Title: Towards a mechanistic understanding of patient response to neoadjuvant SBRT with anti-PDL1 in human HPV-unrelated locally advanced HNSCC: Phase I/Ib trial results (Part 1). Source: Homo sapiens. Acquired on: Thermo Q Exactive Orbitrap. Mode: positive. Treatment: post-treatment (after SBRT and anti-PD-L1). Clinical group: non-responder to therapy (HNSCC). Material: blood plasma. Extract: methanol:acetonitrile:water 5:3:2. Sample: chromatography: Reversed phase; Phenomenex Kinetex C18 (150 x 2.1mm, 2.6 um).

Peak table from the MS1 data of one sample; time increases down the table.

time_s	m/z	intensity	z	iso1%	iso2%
159	336.326	2.6e4	-	-	-
159	150.128	1.2e4	-	-	-
159	705.581	1.1e4	-	-	-
159	91.051	8.0e3	-	-	-
159	146.117	2.9e4	-	-	-
159	153.077	2.5e4	-	-	-
159	297.242	1.6e4	-	-	-
159	828.550	1.4e4	-	-	-
159	524.371	1.4e4	-	-	-
159	813.682	1.3e4	-	-	-
159	156.041	1.3e4	-	-	-
159	726.560	1.2e4	-	-	-
159	112.095	1.2e4	-	-	-
159	111.021	1.2e4	-	-	-
159	254.248	1.0e4	-	-	-
159	241.074	9.3e3	-	-	-
159	154.134	8.9e3	-	-	-
159	332.140	8.3e3	-	-	-
159	268.263	8.0e3	-	-	-
160	104.107	2.6e5	-	-	-
160	80.949	7.9e4	-	-	-
160	90.977	4.1e4	-	-	-
160	96.922	1.3e4	-	-	-
160	86.084	1.1e4	-	-	-
160	772.582	1.1e4	-	-	-
160	800.615	1.1e4	-	-	-
160	282.279	8.3e3	-	-	-
160	82.946	2.9e4	-	-	-
160	766.573	1.7e4	-	-	-
160	797.585	1.3e4	-	-	-
160	158.964	1.2e4	-	-	-
160	86.072	1.1e4	-	-	-
160	114.043	1.0e4	-	-	-
160	729.589	9.8e3	-	-	-
160	744.553	9.6e3	-	-	-
160	771.570	9.2e3	-	-	-
160	135.003	9.1e3	-	-	-
160	831.568	8.8e3	-	-	-
160	145.985	8.5e3	-	-	-
160	132.085	7.3e3	-	-	-
